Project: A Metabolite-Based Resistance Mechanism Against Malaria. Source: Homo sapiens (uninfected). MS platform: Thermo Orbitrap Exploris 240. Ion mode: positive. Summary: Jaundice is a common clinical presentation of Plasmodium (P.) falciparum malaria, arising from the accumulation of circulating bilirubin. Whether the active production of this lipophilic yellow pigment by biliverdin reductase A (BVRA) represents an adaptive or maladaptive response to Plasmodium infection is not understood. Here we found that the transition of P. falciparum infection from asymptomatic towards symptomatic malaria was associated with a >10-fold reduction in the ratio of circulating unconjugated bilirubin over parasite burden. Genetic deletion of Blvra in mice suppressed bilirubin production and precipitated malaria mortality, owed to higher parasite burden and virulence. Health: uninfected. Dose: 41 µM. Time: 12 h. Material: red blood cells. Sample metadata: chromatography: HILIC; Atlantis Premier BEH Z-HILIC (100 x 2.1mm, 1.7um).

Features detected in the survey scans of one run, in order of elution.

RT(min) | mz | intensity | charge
2.32 | 281.1048 | 2.3e5 | 1
2.34 | 136.0616 | 2.6e5 | -
2.40 | 192.1591 | 9.6e4 | -
2.45 | 175.0013 | 3.5e5 | -
2.48 | 200.0849 | 2.1e5 | 1
2.48 | 134.1173 | 1.1e5 | -
2.49 | 208.1329 | 1.7e5 | -
2.51 | 176.0047 | 1.7e5 | -
2.51 | 181.0094 | 9.6e4 | -
2.52 | 119.1258 | 1.9e5 | -
2.52 | 196.9833 | 1.0e5 | -
2.52 | 246.2060 | 8.8e4 | -
2.54 | 162.1293 | 8.6e4 | 1
2.55 | 181.0829 | 6.6e5 | -
2.55 | 265.1180 | 1.0e5 | -
2.55 | 290.1958 | 6.3e4 | -
2.55 | 137.0560 | 5.9e4 | -
2.55 | 137.0370 | 5.2e4 | -
2.57 | 176.0047 | 2.3e5 | -
2.57 | 231.0835 | 1.2e5 | -
2.57 | 137.0510 | 1.2e5 | -
2.57 | 274.9266 | 9.5e4 | -
2.59 | 375.0089 | 8.2e4 | -
2.59 | 160.0245 | 6.2e4 | -
2.59 | 465.0418 | 5.6e4 | -
2.60 | 752.2137 | 4.7e5 | 1
2.60 | 175.9984 | 6.3e4 | -
2.60 | 137.0235 | 5.4e4 | -
2.62 | 83.0602 | 3.1e5 | -
2.62 | 296.0691 | 1.8e5 | -
2.62 | 254.1594 | 6.2e4 | -
2.62 | 209.1016 | 5.8e4 | -
2.63 | 176.9995 | 3.0e5 | 1
2.63 | 195.0986 | 1.4e5 | -
2.65 | 194.1172 | 2.0e5 | -
2.65 | 274.0810 | 7.5e4 | -
2.66 | 251.1387 | 2.3e5 | 1
2.66 | 86.0962 | 1.0e5 | -
2.66 | 210.1347 | 6.1e4 | -
2.66 | 296.0629 | 5.7e4 | -
2.68 | 276.1008 | 6.0e5 | 1
2.68 | 258.9526 | 1.7e5 | -
2.68 | 137.0520 | 1.3e5 | -
2.69 | 138.0426 | 6.2e5 | -
2.69 | 137.0423 | 3.8e5 | -
2.69 | 171.1489 | 3.0e5 | -
2.69 | 76.0391 | 2.3e5 | -
2.69 | 158.1537 | 1.9e5 | 1
2.69 | 137.0501 | 1.7e5 | -
2.69 | 311.0397 | 1.5e5 | -
2.69 | 137.0534 | 6.3e4 | -
2.69 | 275.1598 | 6.3e4 | -
2.71 | 81.0168 | 1.2e5 | -
2.71 | 279.9970 | 5.9e4 | -
2.72 | 337.1324 | 2.6e5 | 1
2.74 | 226.1006 | 2.6e5 | 1
2.74 | 452.3212 | 5.3e4 | -
2.75 | 94.0649 | 5.0e5 | 1
2.75 | 76.0392 | 2.2e5 | -
2.75 | 118.0609 | 5.6e4 | -
2.79 | 192.1050 | 6.6e4 | -
2.80 | 194.1173 | 1.9e5 | -
2.85 | 163.1228 | 1.1e5 | -
2.86 | 651.1445 | 8.9e4 | 1
2.88 | 68.4644 | 1.6e5 | -
2.89 | 195.1224 | 4.7e5 | -
2.91 | 130.1588 | 2.4e5 | -
2.92 | 132.1017 | 1.9e5 | -
2.92 | 167.0925 | 1.2e5 | -
2.94 | 61.0476 | 1.8e5 | -
2.96 | 200.0849 | 3.5e5 | 1
2.96 | 248.1412 | 1.7e5 | -
2.96 | 212.1642 | 5.7e4 | -
2.96 | 214.1184 | 5.2e4 | -
3.00 | 276.1802 | 2.1e5 | -
3.00 | 246.1869 | 9.7e4 | -
3.02 | 203.1832 | 4.1e5 | 1
3.02 | 247.1352 | 3.2e5 | -
3.02 | 130.0644 | 6.8e4 | -
3.03 | 305.1968 | 3.8e5 | -
3.03 | 184.9853 | 2.9e5 | -
3.03 | 247.1504 | 2.7e5 | 1
3.03 | 247.1546 | 1.6e5 | 1
3.03 | 863.3152 | 9.2e4 | 1
3.03 | 170.0598 | 7.0e4 | -
3.03 | 247.1571 | 6.8e4 | -
3.05 | 269.1257 | 3.6e5 | 1
3.05 | 171.1490 | 3.0e5 | -
3.06 | 114.0660 | 4.5e5 | -
3.06 | 493.2803 | 2.3e5 | 1
3.06 | 84.0806 | 1.7e5 | -
3.06 | 247.1321 | 1.1e5 | -
3.06 | 684.1632 | 8.0e4 | -
3.06 | 60.0797 | 5.8e4 | -
3.08 | 245.1282 | 3.1e5 | 1
3.09 | 201.1384 | 2.1e5 | -
3.09 | 862.3118 | 1.7e5 | -
3.09 | 61.7863 | 8.4e4 | -
3.09 | 291.1336 | 6.2e4 | -
3.09 | 85.0758 | 5.3e4 | -
3.11 | 248.1413 | 2.7e5 | 1
3.11 | 285.0996 | 2.6e5 | -
3.11 | 194.1173 | 2.2e5 | -
3.11 | 102.1275 | 2.0e5 | -
3.11 | 291.1812 | 1.4e5 | -
3.11 | 174.1486 | 7.8e4 | -
3.12 | 218.1325 | 1.9e5 | -
3.12 | 306.2002 | 6.7e4 | -
3.12 | 85.0283 | 6.0e4 | -
3.12 | 700.1371 | 5.7e4 | -
3.14 | 247.1522 | 2.6e5 | -
3.14 | 285.1206 | 9.1e4 | -
3.14 | 261.1230 | 6.4e4 | -
3.14 | 464.2748 | 5.3e4 | -
3.14 | 73.0759 | 5.3e4 | -
3.15 | 240.1017 | 9.6e4 | -
3.15 | 146.9802 | 7.1e4 | -
3.17 | 76.0392 | 2.5e5 | -
3.17 | 360.2024 | 8.8e4 | -
3.17 | 218.1493 | 7.2e4 | -
3.20 | 219.1356 | 1.7e5 | -
3.20 | 301.0945 | 5.6e4 | -
3.22 | 194.1173 | 1.9e5 | -
3.22 | 709.5136 | 6.1e4 | -
3.23 | 218.1473 | 1.3e5 | -
3.23 | 185.1282 | 9.5e4 | -
3.25 | 218.1312 | 2.8e5 | -
3.25 | 218.1439 | 2.8e5 | -
3.25 | 218.1266 | 5.5e4 | -
3.28 | 218.1320 | 2.5e5 | -
3.28 | 69.0446 | 6.4e4 | -
3.31 | 171.1490 | 3.1e5 | -
3.31 | 60.0807 | 2.9e5 | -
3.32 | 375.3212 | 1.0e5 | -
3.32 | 61.0840 | 5.4e4 | -
3.34 | 708.5105 | 1.1e5 | -
3.39 | 195.1225 | 4.6e5 | -
3.39 | 194.1173 | 1.8e5 | -
3.42 | 190.1071 | 4.3e5 | -
3.45 | 76.0392 | 2.2e5 | -
3.48 | 224.1641 | 7.0e4 | -
3.49 | 198.1057 | 5.3e4 | -
3.54 | 194.1172 | 1.3e5 | -
3.59 | 104.0919 | 1.3e5 | -
3.60 | 104.1030 | 3.7e5 | -
3.63 | 148.1138 | 5.7e5 | -
3.66 | 147.1174 | 1.5e5 | -
3.68 | 207.2064 | 6.8e4 | -
3.69 | 184.9853 | 2.7e5 | -
3.69 | 130.0973 | 1.1e5 | -
3.69 | 277.1044 | 5.7e4 | -
3.72 | 243.1829 | 6.4e4 | -
3.74 | 105.1038 | 4.2e5 | -
3.74 | 104.0924 | 1.4e5 | -
3.76 | 276.1008 | 9.6e4 | -
3.77 | 104.1105 | 3.1e5 | -
3.77 | 104.1227 | 1.0e5 | -
3.82 | 84.0806 | 1.5e5 | -
3.83 | 237.0464 | 7.7e4 | -
3.86 | 194.1173 | 1.4e5 | -
3.88 | 214.1436 | 1.3e5 | -
3.90 | 132.1017 | 2.2e5 | 1
3.93 | 160.1279 | 5.5e4 | -
3.97 | 160.1285 | 8.1e4 | -
3.97 | 198.1486 | 7.5e4 | -
3.97 | 292.0959 | 5.6e4 | -
4.00 | 76.0392 | 2.2e5 | -
4.02 | 101.0595 | 2.3e5 | -
4.02 | 194.1173 | 1.7e5 | -
4.02 | 174.1486 | 6.4e4 | -
4.05 | 160.1364 | 1.0e5 | -
4.05 | 206.1207 | 1.0e5 | -
4.08 | 161.1302 | 6.7e4 | -
4.08 | 162.1397 | 5.4e4 | -
4.10 | 281.1493 | 7.8e4 | -
4.11 | 239.1487 | 5.5e5 | -
4.14 | 307.0436 | 1.5e5 | -
4.14 | 152.1181 | 5.5e4 | -
4.17 | 137.0456 | 4.2e5 | -
4.17 | 291.0697 | 1.8e5 | 1
4.19 | 269.0878 | 3.8e5 | 1
4.19 | 375.3213 | 2.1e5 | 1
4.19 | 127.0725 | 8.2e4 | -
4.19 | 313.1252 | 6.7e4 | -
4.19 | 203.9709 | 5.6e4 | -
4.21 | 374.3009 | 2.7e5 | 1
4.21 | 273.1384 | 1.6e5 | -
4.21 | 201.9755 | 1.5e5 | -
4.21 | 651.1447 | 8.9e4 | 1
4.21 | 287.1540 | 8.4e4 | -
4.21 | 259.1227 | 7.8e4 | -
4.22 | 393.3386 | 1.2e5 | -
4.22 | 388.3166 | 6.4e4 | -
4.22 | 107.9666 | 5.4e4 | -
4.28 | 118.0861 | 3.0e5 | -
4.28 | 123.9406 | 5.3e4 | -
4.33 | 171.1490 | 2.7e5 | -
4.38 | 239.1487 | 5.4e5 | -
4.38 | 160.1289 | 7.4e4 | -
4.39 | 194.1173 | 1.9e5 | -
